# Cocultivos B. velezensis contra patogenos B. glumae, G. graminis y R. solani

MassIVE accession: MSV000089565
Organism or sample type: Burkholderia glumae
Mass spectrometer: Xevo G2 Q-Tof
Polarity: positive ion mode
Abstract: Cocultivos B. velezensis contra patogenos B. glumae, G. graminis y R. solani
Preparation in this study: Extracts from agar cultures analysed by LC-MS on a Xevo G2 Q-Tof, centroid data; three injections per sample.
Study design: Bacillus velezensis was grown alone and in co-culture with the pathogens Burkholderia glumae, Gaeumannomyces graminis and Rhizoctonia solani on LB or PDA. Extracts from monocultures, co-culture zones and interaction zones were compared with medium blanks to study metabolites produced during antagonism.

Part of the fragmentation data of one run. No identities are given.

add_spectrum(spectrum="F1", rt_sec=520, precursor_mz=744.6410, masses=[111.096, 163.129, 226.159, 237.228, 308.302, 352.290, 353.293, 418.387, 462.378, 463.385, 464.381, 480.385, 700.639, 744.640], heights=[18, 2, 6, 3, 10, 7, 2, 13, 86, 23, 4, 3, 2, 100])

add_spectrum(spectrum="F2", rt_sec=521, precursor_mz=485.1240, masses=[97.105, 132.051, 133.054, 163.085, 167.951, 168.083, 203.093, 214.111, 250.128, 251.177, 385.314, 427.375, 429.333, 485.121], heights=[11, 7, 8, 8, 19, 9, 7, 8, 10, 11, 8, 17, 24, 100])

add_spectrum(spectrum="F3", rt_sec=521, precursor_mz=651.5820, masses=[70.069, 97.079, 115.090, 116.075, 116.094, 135.118, 237.227, 305.305, 333.297, 351.310, 352.294, 353.296, 369.316], heights=[13, 3, 100, 13, 4, 2, 3, 2, 7, 10, 17, 3, 6])

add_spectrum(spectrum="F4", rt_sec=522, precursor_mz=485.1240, masses=[105.040, 177.162, 187.136, 199.032, 203.145, 207.040, 219.181, 276.066, 386.118, 413.098, 429.336, 430.339, 443.321, 485.122], heights=[9, 9, 6, 9, 7, 6, 20, 17, 10, 8, 20, 12, 9, 100])

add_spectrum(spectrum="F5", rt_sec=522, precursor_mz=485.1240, masses=[85.071, 91.057, 98.058, 122.115, 159.985, 167.094, 191.152, 203.112, 219.176, 220.188, 303.148, 338.869, 468.406, 485.123], heights=[6, 11, 4, 5, 4, 4, 4, 4, 15, 5, 5, 4, 5, 100])

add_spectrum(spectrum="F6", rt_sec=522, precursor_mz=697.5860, masses=[70.069, 95.091, 97.079, 113.074, 115.090, 116.075, 116.095, 133.101, 141.073, 235.211, 349.295, 350.281, 368.288, 385.316], heights=[9, 5, 4, 5, 100, 21, 5, 8, 5, 4, 16, 13, 12, 6])

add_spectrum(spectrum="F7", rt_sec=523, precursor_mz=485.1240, masses=[108.086, 122.070, 135.048, 140.107, 187.138, 197.077, 219.180, 227.966, 336.886, 395.261, 429.303, 429.329, 469.098, 485.120], heights=[5, 3, 4, 11, 4, 6, 8, 6, 4, 5, 3, 13, 3, 100])

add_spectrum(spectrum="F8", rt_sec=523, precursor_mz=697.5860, masses=[70.068, 95.090, 97.079, 109.105, 115.090, 116.074, 133.104, 141.068, 349.298, 350.278, 351.287, 367.306, 368.289, 385.320], heights=[10, 7, 5, 4, 100, 23, 7, 6, 8, 11, 4, 5, 9, 9])

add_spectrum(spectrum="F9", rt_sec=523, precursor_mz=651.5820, masses=[115.090, 116.075, 141.068, 237.226, 305.301, 306.292, 309.296, 333.294, 334.301, 351.307, 352.294, 353.295, 369.318, 397.346], heights=[100, 11, 6, 9, 9, 6, 6, 28, 6, 39, 64, 9, 17, 7])

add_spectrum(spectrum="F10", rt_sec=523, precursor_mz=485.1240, masses=[72.047, 137.109, 139.079, 146.110, 169.035, 192.008, 194.118, 210.027, 275.236, 292.304, 362.780, 429.326, 429.343, 485.123], heights=[4, 3, 3, 3, 3, 3, 3, 3, 3, 4, 5, 3, 4, 100])

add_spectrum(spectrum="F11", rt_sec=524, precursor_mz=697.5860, masses=[70.069, 95.089, 115.091, 116.075, 322.280, 331.280, 339.310, 349.289, 350.275, 350.303, 351.280, 368.291, 385.313, 697.584], heights=[14, 4, 100, 22, 5, 4, 8, 9, 6, 5, 4, 11, 10, 5])

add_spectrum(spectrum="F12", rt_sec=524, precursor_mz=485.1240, masses=[87.095, 115.054, 122.113, 151.151, 171.027, 180.186, 209.027, 261.109, 373.124, 393.109, 400.199, 407.285, 429.326, 485.121], heights=[4, 3, 3, 3, 4, 3, 4, 3, 3, 3, 4, 4, 20, 100])

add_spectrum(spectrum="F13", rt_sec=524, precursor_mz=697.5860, masses=[70.068, 95.090, 115.090, 116.076, 133.103, 159.082, 224.245, 322.281, 339.309, 349.295, 350.281, 368.286, 385.313, 697.589], heights=[11, 5, 100, 23, 8, 6, 5, 6, 5, 14, 15, 12, 11, 6])

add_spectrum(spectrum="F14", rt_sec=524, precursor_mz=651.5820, masses=[115.091, 116.076, 133.103, 135.119, 141.070, 237.229, 305.302, 306.296, 333.294, 351.307, 352.293, 353.297, 369.316, 370.319], heights=[100, 12, 5, 5, 6, 8, 11, 7, 31, 41, 59, 10, 17, 6])

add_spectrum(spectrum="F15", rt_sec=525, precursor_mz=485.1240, masses=[71.090, 98.983, 131.091, 163.153, 165.141, 173.105, 187.152, 188.805, 203.141, 233.046, 367.286, 429.333, 466.369, 485.119], heights=[6, 5, 6, 5, 5, 5, 5, 11, 14, 4, 5, 9, 5, 100])

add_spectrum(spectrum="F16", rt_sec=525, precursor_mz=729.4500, masses=[169.053, 267.201, 315.112, 316.112, 333.123, 413.261, 414.262, 437.332, 438.338, 559.320, 560.324, 583.393, 584.401, 729.451], heights=[7, 19, 73, 6, 9, 10, 3, 100, 19, 15, 3, 38, 12, 61])

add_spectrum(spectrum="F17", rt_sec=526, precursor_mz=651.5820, masses=[115.090, 116.075, 133.100, 141.072, 237.225, 305.298, 306.289, 309.297, 333.296, 351.306, 352.292, 353.297, 369.319, 397.349], heights=[100, 9, 5, 6, 12, 9, 6, 5, 23, 39, 39, 8, 17, 7])

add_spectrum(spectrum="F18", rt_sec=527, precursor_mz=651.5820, masses=[115.090, 116.075, 133.101, 305.299, 306.286, 309.295, 333.297, 351.305, 352.293, 353.292, 369.315, 380.317, 387.326, 397.342], heights=[100, 15, 12, 7, 10, 8, 41, 27, 69, 11, 15, 6, 6, 8])

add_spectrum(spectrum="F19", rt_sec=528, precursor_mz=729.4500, masses=[169.051, 267.197, 315.111, 316.102, 316.122, 333.123, 413.265, 437.332, 438.333, 448.365, 559.347, 583.394, 584.393, 729.447], heights=[6, 17, 61, 8, 6, 10, 5, 100, 27, 11, 7, 33, 7, 62])

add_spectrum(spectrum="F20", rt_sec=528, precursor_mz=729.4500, masses=[97.078, 169.055, 211.135, 267.196, 315.113, 333.116, 413.273, 437.331, 438.335, 448.358, 559.321, 583.393, 584.400, 729.453], heights=[8, 9, 9, 8, 80, 10, 7, 100, 28, 15, 8, 55, 17, 71])

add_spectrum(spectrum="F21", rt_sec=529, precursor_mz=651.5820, masses=[115.091, 116.074, 116.093, 133.100, 135.120, 237.229, 306.294, 309.299, 316.123, 333.297, 351.308, 352.294, 353.294, 369.311], heights=[100, 11, 6, 7, 6, 15, 9, 14, 8, 29, 36, 55, 11, 9])

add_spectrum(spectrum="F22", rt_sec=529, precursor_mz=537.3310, masses=[91.042, 150.066, 159.124, 202.902, 204.052, 205.056, 272.110, 283.212, 327.156, 342.255, 386.102, 487.204, 520.414, 522.316], heights=[35, 40, 36, 85, 35, 41, 40, 41, 72, 37, 100, 38, 35, 63])

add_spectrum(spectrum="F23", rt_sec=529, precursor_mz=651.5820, masses=[70.068, 95.090, 97.079, 113.075, 115.090, 116.073, 121.099, 305.300, 333.294, 334.299, 351.307, 352.291, 369.316, 370.316], heights=[12, 3, 4, 2, 100, 12, 3, 4, 9, 7, 8, 20, 5, 3])

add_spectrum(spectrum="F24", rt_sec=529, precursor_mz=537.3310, masses=[91.058, 112.055, 160.168, 204.049, 219.070, 259.102, 273.115, 341.254, 343.174, 375.095, 481.025, 507.281, 522.306, 537.334], heights=[9, 8, 10, 10, 19, 12, 9, 12, 8, 8, 12, 11, 15, 100])

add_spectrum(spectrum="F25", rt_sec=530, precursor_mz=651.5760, masses=[70.069, 81.072, 98.058, 114.060, 115.091, 116.074, 116.094, 133.102, 141.072, 237.236, 333.304, 351.310, 352.294, 369.312], heights=[15, 3, 4, 3, 100, 15, 6, 4, 3, 3, 7, 15, 14, 5])

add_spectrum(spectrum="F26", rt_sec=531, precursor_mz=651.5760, masses=[70.067, 115.090, 116.074, 133.102, 158.089, 237.231, 270.286, 305.302, 309.292, 333.301, 351.310, 352.295, 353.296, 369.321], heights=[12, 100, 13, 4, 4, 4, 6, 4, 6, 6, 11, 8, 4, 9])

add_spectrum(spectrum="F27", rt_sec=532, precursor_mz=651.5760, masses=[70.070, 71.072, 115.090, 116.073, 116.090, 121.104, 237.222, 270.284, 333.295, 334.294, 351.309, 352.295, 369.319, 397.356], heights=[33, 6, 100, 19, 9, 6, 7, 7, 15, 5, 11, 18, 9, 5])

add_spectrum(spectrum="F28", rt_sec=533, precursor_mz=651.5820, masses=[70.069, 97.078, 113.074, 115.090, 116.074, 116.095, 237.228, 270.280, 333.297, 351.305, 352.278, 352.294, 353.303, 369.316], heights=[11, 5, 5, 100, 19, 6, 5, 6, 19, 17, 4, 4, 4, 4])

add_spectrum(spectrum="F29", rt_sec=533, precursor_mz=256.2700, masses=[57.079, 69.073, 71.052, 74.064, 88.079, 97.105, 102.096, 103.104, 111.045, 111.110, 119.090, 130.126, 155.095, 256.269], heights=[15, 11, 9, 6, 70, 15, 100, 6, 25, 6, 13, 10, 8, 18])

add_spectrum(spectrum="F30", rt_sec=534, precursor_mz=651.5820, masses=[70.070, 115.091, 116.074, 132.091, 133.099, 135.119, 159.083, 219.222, 270.287, 305.308, 333.297, 351.302, 352.294, 369.325], heights=[12, 100, 22, 5, 4, 4, 3, 4, 4, 4, 8, 18, 16, 6])

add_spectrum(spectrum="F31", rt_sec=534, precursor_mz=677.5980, masses=[70.069, 95.089, 97.081, 109.105, 115.090, 116.074, 116.091, 133.103, 359.308, 377.323, 378.309, 395.338, 397.355, 413.350], heights=[13, 5, 3, 4, 100, 8, 9, 5, 4, 9, 12, 7, 3, 3])

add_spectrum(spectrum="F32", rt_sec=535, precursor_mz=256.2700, masses=[71.054, 72.082, 74.063, 81.072, 83.087, 85.066, 88.079, 96.090, 102.094, 114.106, 116.112, 117.111, 200.201, 256.270], heights=[15, 7, 14, 14, 11, 6, 100, 6, 39, 19, 7, 9, 8, 45])

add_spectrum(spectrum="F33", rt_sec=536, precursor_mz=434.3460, masses=[81.048, 95.064, 138.070, 139.072, 156.080, 434.349], heights=[17, 6, 100, 14, 4, 2])

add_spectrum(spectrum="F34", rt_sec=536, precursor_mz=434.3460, masses=[81.048, 95.064, 138.070, 139.072, 156.081, 434.349], heights=[21, 6, 100, 15, 5, 2])

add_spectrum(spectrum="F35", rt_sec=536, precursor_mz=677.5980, masses=[70.069, 95.089, 98.062, 115.090, 116.074, 121.102, 133.101, 331.318, 359.306, 377.325, 378.311, 379.327, 395.332, 396.333], heights=[12, 3, 2, 100, 16, 3, 5, 4, 8, 11, 15, 2, 6, 3])

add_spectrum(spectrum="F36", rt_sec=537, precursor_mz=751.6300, masses=[116.075, 140.111, 141.115, 185.134, 186.137, 203.145, 229.124, 352.292, 353.293, 421.351, 439.363, 440.366, 457.374, 751.635], heights=[53, 60, 5, 61, 5, 29, 6, 65, 10, 11, 100, 24, 10, 39])

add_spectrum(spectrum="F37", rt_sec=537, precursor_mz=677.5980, masses=[70.069, 79.056, 95.089, 109.105, 115.091, 116.074, 116.095, 133.103, 264.249, 359.321, 377.327, 378.309, 395.337, 396.326], heights=[13, 3, 2, 4, 100, 13, 5, 4, 2, 4, 9, 17, 3, 3])

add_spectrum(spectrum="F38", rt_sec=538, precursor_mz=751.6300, masses=[116.074, 140.111, 185.134, 186.139, 203.144, 229.123, 352.292, 353.297, 403.338, 421.350, 439.362, 440.365, 457.376, 751.636], heights=[57, 57, 61, 6, 29, 7, 59, 9, 4, 14, 100, 22, 12, 39])

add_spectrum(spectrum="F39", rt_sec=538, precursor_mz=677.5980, masses=[70.068, 95.090, 109.106, 115.091, 116.061, 116.076, 116.096, 159.080, 331.317, 359.309, 377.323, 378.310, 379.323, 395.337], heights=[13, 3, 4, 100, 3, 11, 7, 5, 3, 11, 11, 12, 3, 6])

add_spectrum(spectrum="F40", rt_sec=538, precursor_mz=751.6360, masses=[116.074, 140.112, 141.115, 185.134, 203.145, 229.123, 352.293, 353.296, 403.341, 421.349, 439.362, 440.364, 457.372, 751.632], heights=[48, 56, 4, 64, 24, 6, 62, 8, 5, 9, 100, 22, 7, 32])

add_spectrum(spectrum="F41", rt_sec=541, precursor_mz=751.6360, masses=[116.074, 139.125, 140.112, 185.134, 203.144, 229.122, 352.292, 353.296, 403.341, 421.350, 439.364, 440.367, 457.374, 751.635], heights=[53, 5, 49, 58, 25, 6, 55, 11, 6, 10, 100, 24, 10, 35])

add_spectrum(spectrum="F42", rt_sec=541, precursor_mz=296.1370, masses=[115.059, 141.077, 152.065, 165.071, 196.082, 197.063, 198.054, 224.075, 225.061, 226.057, 239.060, 252.072, 267.098, 296.136], heights=[30, 29, 31, 22, 22, 29, 30, 32, 72, 46, 23, 100, 36, 24])

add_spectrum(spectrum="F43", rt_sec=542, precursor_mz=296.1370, masses=[105.038, 115.060, 141.071, 152.067, 197.068, 198.070, 224.076, 225.064, 226.058, 252.071, 253.077, 266.089, 267.096, 296.135], heights=[16, 18, 24, 14, 25, 14, 28, 39, 29, 100, 19, 15, 20, 19])

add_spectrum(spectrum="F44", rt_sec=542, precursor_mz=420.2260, masses=[81.048, 81.072, 84.081, 116.060, 138.071, 139.067, 139.091, 156.077, 157.100, 170.081, 185.094, 186.094, 262.264, 420.227], heights=[16, 6, 7, 7, 100, 6, 7, 14, 9, 15, 21, 6, 7, 14])

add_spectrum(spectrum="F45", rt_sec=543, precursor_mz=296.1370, masses=[105.036, 115.060, 141.074, 152.065, 197.064, 224.076, 225.062, 226.059, 234.063, 252.071, 253.077, 266.088, 267.095, 296.135], heights=[14, 12, 23, 16, 38, 21, 44, 11, 10, 100, 11, 16, 23, 19])

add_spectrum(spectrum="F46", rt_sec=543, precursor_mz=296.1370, masses=[105.039, 115.058, 141.074, 153.072, 197.068, 206.068, 225.061, 226.060, 252.074, 253.077, 266.085, 267.095, 268.104, 296.136], heights=[17, 15, 40, 13, 43, 17, 64, 24, 100, 25, 34, 35, 13, 31])

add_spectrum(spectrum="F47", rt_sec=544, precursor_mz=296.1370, masses=[196.055, 196.080, 197.065, 223.082, 224.057, 225.064, 226.060, 234.062, 238.093, 252.073, 253.079, 266.091, 267.096, 296.133], heights=[18, 17, 33, 22, 20, 62, 38, 19, 22, 100, 22, 34, 50, 51])

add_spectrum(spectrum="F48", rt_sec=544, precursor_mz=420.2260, masses=[70.067, 81.050, 95.065, 107.077, 109.097, 137.133, 138.072, 139.093, 156.078, 163.030, 185.098, 197.094, 376.164, 406.227], heights=[11, 23, 8, 6, 12, 6, 100, 32, 6, 6, 74, 7, 7, 13])

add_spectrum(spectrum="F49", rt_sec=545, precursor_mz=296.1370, masses=[115.055, 141.073, 153.076, 196.059, 196.085, 197.068, 205.061, 224.072, 225.056, 252.073, 253.076, 266.086, 267.096, 296.136], heights=[32, 41, 18, 19, 25, 43, 19, 27, 29, 100, 22, 21, 41, 28])

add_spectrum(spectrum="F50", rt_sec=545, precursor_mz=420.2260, masses=[70.068, 81.050, 81.070, 89.070, 138.069, 139.092, 152.077, 156.083, 157.104, 168.064, 185.098, 207.120, 259.169, 420.220], heights=[13, 25, 7, 6, 100, 60, 6, 7, 10, 7, 42, 8, 13, 31])

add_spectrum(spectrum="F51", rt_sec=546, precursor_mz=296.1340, masses=[115.056, 140.065, 151.055, 152.068, 196.078, 199.075, 204.079, 210.096, 225.065, 249.082, 252.072, 253.075, 267.083, 281.110], heights=[49, 13, 17, 24, 15, 12, 17, 17, 67, 16, 100, 60, 28, 19])

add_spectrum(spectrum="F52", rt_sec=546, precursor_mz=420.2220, masses=[81.043, 94.069, 95.054, 95.064, 98.068, 103.042, 138.070, 139.074, 139.089, 157.104, 162.125, 185.096, 259.073, 313.038], heights=[6, 6, 6, 9, 6, 6, 100, 6, 7, 17, 6, 44, 6, 7])

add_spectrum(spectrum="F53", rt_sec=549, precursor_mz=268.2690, masses=[71.084, 84.084, 85.098, 86.100, 87.104, 109.101, 142.125, 147.086, 156.143, 209.030, 268.271], heights=[2, 5, 2, 95, 4, 3, 5, 2, 9, 2, 100])

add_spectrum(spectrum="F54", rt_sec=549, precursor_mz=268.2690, masses=[67.064, 69.072, 79.056, 84.082, 86.100, 87.103, 140.106, 141.108, 142.124, 170.163, 268.270], heights=[4, 4, 2, 3, 90, 7, 3, 2, 3, 2, 100])

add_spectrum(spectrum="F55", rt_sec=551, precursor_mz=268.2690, masses=[69.074, 71.091, 84.082, 86.100, 87.101, 95.090, 109.103, 112.079, 140.113, 142.127, 156.142, 268.270], heights=[2, 2, 2, 84, 8, 4, 2, 2, 4, 4, 5, 100])

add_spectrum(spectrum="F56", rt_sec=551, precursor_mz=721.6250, masses=[116.074, 140.112, 141.113, 185.133, 186.134, 203.144, 352.291, 353.295, 421.348, 439.359, 440.365, 457.371, 458.374, 721.619], heights=[21, 81, 6, 96, 10, 31, 61, 14, 14, 100, 23, 39, 9, 29])

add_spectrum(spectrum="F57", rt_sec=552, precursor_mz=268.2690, masses=[83.086, 84.086, 85.103, 86.099, 87.104, 109.108, 112.078, 140.110, 142.130, 156.145, 184.173, 268.270], heights=[3, 4, 2, 75, 7, 3, 3, 3, 3, 7, 2, 100])

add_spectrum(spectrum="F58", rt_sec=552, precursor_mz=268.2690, masses=[83.085, 84.086, 86.100, 87.102, 126.101, 140.110, 142.129, 155.084, 155.135, 156.139, 157.145, 225.105, 268.271], heights=[2, 5, 79, 7, 3, 2, 2, 2, 5, 3, 3, 2, 100])

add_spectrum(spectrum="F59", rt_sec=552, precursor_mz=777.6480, masses=[116.074, 140.111, 185.134, 203.144, 211.114, 229.125, 378.308, 379.313, 429.358, 447.368, 465.379, 466.379, 483.390, 777.649], heights=[46, 54, 55, 32, 6, 10, 50, 12, 7, 15, 100, 22, 8, 35])

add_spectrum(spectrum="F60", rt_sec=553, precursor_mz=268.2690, masses=[69.077, 84.089, 86.100, 87.103, 88.019, 95.093, 112.080, 126.095, 140.108, 143.051, 156.141, 170.155, 229.173, 268.269], heights=[5, 3, 100, 3, 4, 5, 15, 5, 4, 3, 5, 4, 5, 84])
